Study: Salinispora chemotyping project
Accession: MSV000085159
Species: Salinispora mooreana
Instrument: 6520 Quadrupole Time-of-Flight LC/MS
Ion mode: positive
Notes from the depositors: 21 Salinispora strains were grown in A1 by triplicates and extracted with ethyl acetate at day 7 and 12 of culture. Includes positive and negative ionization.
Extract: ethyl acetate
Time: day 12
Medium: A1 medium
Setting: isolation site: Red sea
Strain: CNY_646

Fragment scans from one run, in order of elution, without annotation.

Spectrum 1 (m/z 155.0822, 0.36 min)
110.9590	149
110.9785	36
124.1605	41
127.0833	326
127.1364	11
134.8580	11
155.0832	999

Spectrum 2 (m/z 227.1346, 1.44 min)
114.0388	208
114.0544	350
136.1098	343
151.0739	999
152.8795	51
153.1404	249
154.1237	268
164.8642	145
165.0900	405
165.1154	73
166.0923	420
183.1121	246
195.0989	827
199.1324	388
199.1568	113
209.1292	188
221.7741	57

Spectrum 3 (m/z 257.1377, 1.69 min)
151.0734	875
163.0739	855
163.1188	50
164.0756	50
165.0889	410
177.0889	285
181.0805	773
181.1124	69
195.0988	999
195.1477	43
195.1852	293
207.0983	425
207.1514	42
207.1813	31
225.1088	462
225.1448	58
234.9506	77
239.1245	320
248.1286	32

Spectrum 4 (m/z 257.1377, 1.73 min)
130.0653	176
151.0733	635
152.0674	303
163.0720	999
163.1266	58
165.0874	43
169.9561	26
181.0749	165
195.0980	66
195.2115	50
207.2665	73
225.1088	20
239.1286	90

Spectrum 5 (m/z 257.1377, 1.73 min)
151.0772	123
163.0736	999
163.1228	71
165.0868	662
166.0938	287

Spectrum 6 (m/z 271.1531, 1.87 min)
137.0815	29
163.0701	537
165.0863	999
165.1771	148
177.0911	248
177.1112	57
177.1395	21
178.0926	226
181.1167	144
195.1017	180
241.1427	177

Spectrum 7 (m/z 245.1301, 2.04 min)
120.0812	999
120.1182	49
120.1303	43
154.0734	913
154.1047	95
155.0769	375
155.0905	125
155.1120	22
172.1082	86
245.1321	587

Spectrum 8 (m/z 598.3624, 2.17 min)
139.1343	5
146.8143	7
158.0904	75
158.1181	321
215.0990	8
352.4373	7
396.4061	8
461.4118	6
505.2112	10
529.0913	7
552.3201	5
595.1873	21
598.3635	999

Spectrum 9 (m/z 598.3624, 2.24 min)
153.8060	23
158.1175	347
158.1692	52
158.2042	13
275.9096	18
595.4674	23
596.5674	19
598.3594	999

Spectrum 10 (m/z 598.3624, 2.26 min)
116.1080	285
140.1056	84
158.1186	999
158.2028	21
159.1222	493
159.1597	67
177.0330	21
317.2073	22
598.3611	122

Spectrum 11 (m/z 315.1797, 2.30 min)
152.0734	51
163.0725	999
163.1307	20
164.0761	68
177.0891	152
177.1806	11
178.0903	47
209.1142	109
210.1158	34

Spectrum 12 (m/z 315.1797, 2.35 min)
163.0738	999
163.1396	21
177.0882	183
177.1203	24
207.0929	126
207.8690	13
209.1172	153
209.1964	31
237.9413	24
239.1265	470
239.1935	17
240.1225	129
283.1582	60

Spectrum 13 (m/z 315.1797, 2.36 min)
100.0802	77
163.0709	999
163.1085	61
165.0897	153
165.1564	74
177.0977	102

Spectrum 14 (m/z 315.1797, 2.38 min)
109.0484	25
109.1253	51
163.0732	999
163.1102	64
177.0890	176
207.1010	191
209.0919	75
209.1170	100
237.7803	47
239.1262	794
239.2582	23
242.7469	10
285.1651	62
286.0346	16

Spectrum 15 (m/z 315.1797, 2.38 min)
134.0451	596
163.0712	999
163.1174	35
165.0939	193

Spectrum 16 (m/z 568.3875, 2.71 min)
113.0566	123
115.8630	47
116.0700	733
116.1029	94
144.1012	999
145.0488	47
158.1211	692
158.1397	123
160.0610	168
173.0961	280
219.0258	47
239.1624	239
240.8053	84
243.9800	56
356.3021	84
358.2752	65
395.1600	94
442.6622	62

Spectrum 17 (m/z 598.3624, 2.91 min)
172.0943	126
172.1046	42
174.1107	145
174.1454	22
191.1077	93
329.8875	18
339.1832	102
405.8772	18
598.3605	999

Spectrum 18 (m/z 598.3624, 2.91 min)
107.0842	347
113.0618	999
122.0717	303
122.9126	123
163.1110	220
187.1101	272
187.1217	158
206.8231	340
210.9777	63
219.1353	642
219.1702	115
228.1402	172
231.9957	101
237.2334	98
247.1719	639
247.2246	94
253.1406	931
253.1835	54
259.1717	191
350.2393	63
407.8003	84
465.9801	109

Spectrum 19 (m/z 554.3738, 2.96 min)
116.0691	37
116.1033	39
158.1190	609
158.1692	17
158.9357	14
159.1180	72
159.1389	18
550.9797	8
551.0746	11
552.8204	7
554.3719	999

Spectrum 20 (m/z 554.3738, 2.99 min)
114.0909	22
158.1187	474
158.1722	14
263.1611	26
263.1982	6
551.0941	8
551.2427	8
551.5272	7
552.2056	17
554.3733	999

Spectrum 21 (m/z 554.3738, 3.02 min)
116.1106	17
158.1179	619
158.1600	19
551.8108	8
552.0339	11
554.3735	999

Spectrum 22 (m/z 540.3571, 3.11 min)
137.1397	42
146.0819	999
146.1321	29
189.1632	493
271.1445	84
313.1237	27
341.2403	62
357.2350	15
359.2509	101
377.2733	364
377.3937	26
377.4545	18
378.2729	105
444.1920	22
503.1875	41
536.8835	33
540.3581	770

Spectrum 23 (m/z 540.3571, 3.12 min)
128.0610	73
146.0350	104
146.0819	999
146.1278	39
146.1531	12
147.0813	94
147.1349	33
187.1001	108
187.1173	52
187.1646	20
189.1641	64
189.1748	23
201.1103	43
227.1266	14
295.2415	133
295.2889	14
359.2705	12
377.2669	169
377.6709	12

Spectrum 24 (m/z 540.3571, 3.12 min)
107.0806	80
121.1047	130
121.1297	50
128.0721	329
135.1142	345
146.0827	999
191.1386	492
223.1339	240
223.1601	50
300.2450	210
300.2782	45
308.1419	195

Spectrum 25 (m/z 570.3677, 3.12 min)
121.1016	148
125.0980	61
135.1179	128
149.0896	41
165.0923	25
177.1631	93
177.1898	19
181.1216	28
191.1109	103
191.1702	11
209.1161	67
245.1882	39
297.1870	73
313.1364	19
318.2493	40
321.2144	46
322.1721	7
566.6393	43
567.8259	52
567.8675	12
568.0659	15
570.3657	999

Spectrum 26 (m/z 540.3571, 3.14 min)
146.0816	999
146.8396	31
229.1421	66
355.1941	33
359.2679	80
377.2723	233
377.3127	31
377.4403	35
378.2717	156
395.2834	74
536.8118	23
540.3585	131

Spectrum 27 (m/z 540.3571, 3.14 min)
110.0599	176
110.1083	16
128.0759	123
146.0841	999
146.1676	20
146.1823	43
189.1623	345
189.1745	205
201.1210	68
271.2419	113
275.1239	16
331.2468	71
359.2554	202
370.1886	78
371.0394	32
374.0620	81
374.0819	39
377.2663	188
444.8576	33
537.1335	58
540.3534	93

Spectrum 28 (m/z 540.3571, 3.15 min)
146.0832	999
189.1649	610
283.2051	115
430.9934	49

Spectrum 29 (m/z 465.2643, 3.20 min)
121.0714	71
137.0582	287
146.1447	49
146.1867	35
163.0743	999
163.1307	70
163.1841	42
177.0864	439
223.0923	56
259.1557	35
327.0863	37
391.3166	126
454.3979	43

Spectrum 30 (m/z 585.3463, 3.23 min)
160.0837	195
160.1014	56
171.1050	113
171.1270	27
190.0984	184
190.1219	42
235.1322	195
293.0941	84
293.1764	999
293.2546	23
293.3210	121
293.3549	19
294.1760	99
295.7914	49
295.8214	26
312.2995	37
441.3856	26

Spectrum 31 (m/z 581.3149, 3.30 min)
112.1183	16
291.1600	999
291.2331	32
292.1639	135
325.2837	28
391.4508	15
434.8742	16
474.1378	16
491.7399	101
496.1328	16
529.8439	34
535.3286	21
551.3146	29

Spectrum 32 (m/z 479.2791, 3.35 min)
111.1167	999
111.1487	68
155.0716	445
155.1293	36
167.1164	170
183.1008	368
183.1306	97
184.1585	97
219.0517	55
261.9374	50
283.3398	76
292.3662	35
297.1452	321
311.1650	300
311.2059	55
323.1222	62

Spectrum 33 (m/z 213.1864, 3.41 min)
109.1026	663
121.1035	999
121.1386	118
178.2056	29

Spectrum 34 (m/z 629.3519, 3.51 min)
207.1006	203
245.9406	27
283.1545	513
283.1981	45
283.3326	21
283.6884	16
283.7406	21
284.1562	44
301.8546	11
315.1808	999
315.2459	22
315.2952	53
316.1548	80
316.1798	116
331.7162	16
352.2740	14
486.2246	174
486.3076	28
486.3306	17
492.2403	38
499.3184	65
537.1981	11

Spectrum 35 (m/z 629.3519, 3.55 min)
177.0924	172
207.1015	422
207.1334	69
244.2736	26
278.2147	33
283.1522	999
283.2578	27
283.9786	30
284.1583	229
315.1875	104
391.2152	141
399.2073	72
411.4554	19
478.1088	97
485.2835	149
485.3105	100
499.3190	161
519.2803	24

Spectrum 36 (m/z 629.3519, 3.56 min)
163.0726	258
177.0829	285
207.0979	999
224.1122	24
256.0791	88
288.2753	58
319.7346	34

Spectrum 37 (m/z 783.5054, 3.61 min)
285.1706	217
343.9382	79
401.0266	28
403.2071	174
403.2462	999
403.4601	45
403.6857	24
404.2595	134
404.4763	47
405.1555	41
405.8767	47
407.2032	48
722.2949	24

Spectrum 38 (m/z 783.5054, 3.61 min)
400.8942	63
401.9958	69
403.0793	258
403.2174	398
403.2484	999
403.3152	55
403.3434	48
403.7054	57
404.2546	402
404.3084	71
407.7932	69
642.5727	63
708.1594	63
764.6251	48

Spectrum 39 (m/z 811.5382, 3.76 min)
416.4137	12
417.2625	999
418.0479	15
418.2677	103
418.8283	12
419.4109	11
419.7127	12
811.5340	108

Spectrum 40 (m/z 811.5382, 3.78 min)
414.9070	10
415.0197	14
415.2119	16
416.0427	12
417.2632	999
417.3698	14
417.3917	14
417.6760	14
418.2652	110
811.5399	180

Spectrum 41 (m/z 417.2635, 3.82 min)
139.1098	50
163.9950	8
174.8814	8
225.0794	8
337.2511	40
338.2449	10
339.1360	80
399.2553	121
415.2191	21
417.2632	999

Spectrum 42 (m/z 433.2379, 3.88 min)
107.0482	287
109.0593	502
111.0421	295
119.0522	999
119.0990	70
137.0937	321
410.2845	76

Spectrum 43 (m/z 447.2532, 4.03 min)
151.0771	116
165.0928	62
167.1406	17
199.2064	24
235.0321	111
247.8925	18
249.0537	999
249.0944	62
249.1234	23
249.9078	24
250.0609	115
263.0667	170
263.1651	20
277.0850	103
277.1222	20
390.2126	79
404.4483	15
429.2354	146
429.4617	15
429.7872	24
431.2119	77
431.2693	21

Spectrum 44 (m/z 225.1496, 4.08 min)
109.1039	75
109.1251	25
111.0451	225
140.0446	100
142.1757	24
167.0551	143
189.9885	14
225.1498	999

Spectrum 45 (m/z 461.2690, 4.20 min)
107.0877	59
109.0630	217
109.0955	190
119.0858	192
119.1031	51
119.1207	17
122.1051	228
122.1267	41
123.0425	62
137.0981	171
165.0897	463
165.1318	26
166.0963	173
179.9098	40
183.1026	170
249.0488	167
262.9973	17
263.0685	999
263.2102	37
304.1648	67
385.2351	65
445.2246	58

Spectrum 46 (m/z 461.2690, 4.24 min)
109.0641	186
119.0864	999
119.1317	32
137.0962	360
151.0710	233
151.0987	39
151.1142	23
165.0952	228
183.0929	165
249.0509	176
249.0779	26
340.1798	44

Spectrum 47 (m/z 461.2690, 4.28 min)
137.0613	136
137.0799	40
151.0724	179
165.0921	41
166.0936	152
234.0391	34
234.8436	56
235.0375	999
235.0783	70
235.2491	34
236.0540	65
249.0590	404
249.1019	49
249.1268	39
263.0680	928
263.1200	47
263.9729	39
295.1459	31
440.7796	34
443.2562	387
444.2621	293
444.8429	37

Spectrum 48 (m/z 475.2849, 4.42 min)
133.0949	138
149.1301	47
165.0923	61
249.0496	59
263.0688	999
263.7762	12
264.8953	11
277.0810	71
277.1095	18
277.1593	11
310.2490	27
313.3827	18
350.1676	12
367.2109	27
374.6677	14
409.8617	15
457.2740	117
457.8981	16
458.2704	22
459.2471	41

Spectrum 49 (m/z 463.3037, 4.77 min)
104.0738	72
111.0413	999
111.0595	207
167.1058	743
170.0786	272
173.0594	200
186.9694	228
235.1156	86
237.1755	90
368.6772	74
455.0136	114

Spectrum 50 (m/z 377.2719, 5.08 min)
101.0573	138
121.0982	258
123.0401	370
123.0806	125
123.1192	396
123.1316	141
135.1183	55
137.1304	218
145.1017	349
153.1283	222
163.1137	999
173.0924	139
177.1276	403
178.1334	369
185.1326	69
186.1412	323
189.1652	342
223.1490	123
225.1239	133
265.2026	128
281.1826	288
285.1879	134

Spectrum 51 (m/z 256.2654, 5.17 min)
102.0926	228
127.1090	14
159.1159	12
256.2657	999

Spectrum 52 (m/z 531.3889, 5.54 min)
163.0725	226
163.1085	51
163.1319	17
164.8999	51
177.0891	999
177.1245	105
177.1736	23
178.0903	187
178.1181	35
202.1234	37
207.0922	80
207.1062	67
207.1313	12
253.1394	84
343.3254	12
403.8467	14
403.9307	12
416.5033	32
471.2554	37

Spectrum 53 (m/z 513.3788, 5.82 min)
177.0882	849
193.1209	207
206.1637	58
207.1001	999
207.1236	435
207.1874	30
253.1380	315
263.0623	211
282.9390	15
283.1479	174
289.2214	12
329.1888	113
329.2495	12
437.3203	106
437.3885	12

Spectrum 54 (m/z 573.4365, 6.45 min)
177.0883	119
207.0990	798
253.1467	100
283.1497	999
284.8199	57
329.1938	693
329.2370	64
339.3354	53
359.2044	599
359.6576	87
360.2072	237
372.9385	76
445.3329	135
465.3283	107
466.3595	140
512.4000	50
541.4100	969
541.6158	171
541.8188	69
542.3998	293
542.4384	81
542.8111	89

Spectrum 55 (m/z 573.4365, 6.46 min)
142.0015	25
177.0865	187
177.1253	13
177.2213	17
197.9260	21
206.1057	32
207.1019	377
207.1461	19
253.1301	83
283.1518	999
284.0373	47
330.1088	22
359.1765	58
465.3563	192
474.4637	15
542.4045	13

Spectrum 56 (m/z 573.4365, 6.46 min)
177.0882	999
177.1382	30
178.0858	26
180.0927	16
207.1028	203
209.1098	70
223.1345	58
241.2699	21
253.1473	128
329.1982	164
406.2278	21

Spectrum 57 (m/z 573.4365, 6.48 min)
177.0876	120
197.1240	29
207.0971	135
238.9353	23
253.1411	288
283.1546	850
283.2402	29
283.7499	31
283.8496	56
284.1487	97
329.1890	535
329.2621	42
359.2083	238
373.8060	23
465.3503	366
465.4126	27
466.7477	33
476.7022	23
519.5540	65
541.4116	999
542.4126	78
573.4378	63

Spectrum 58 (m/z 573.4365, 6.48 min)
177.0883	572
207.0993	706
207.2047	101
243.1762	49
252.3059	23
253.1420	338
253.1785	63
281.7639	37
283.1507	999
283.1876	160
284.1594	360
284.1897	104
329.1942	292
329.2368	31
465.3583	595
466.3562	220
505.6101	27
541.4144	55
547.0499	22

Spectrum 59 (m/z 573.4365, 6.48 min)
175.9507	16
177.0888	999
177.1566	14
178.0905	151
192.1053	151
192.1438	21
207.0992	606
207.1440	45
253.1510	155
320.9179	19
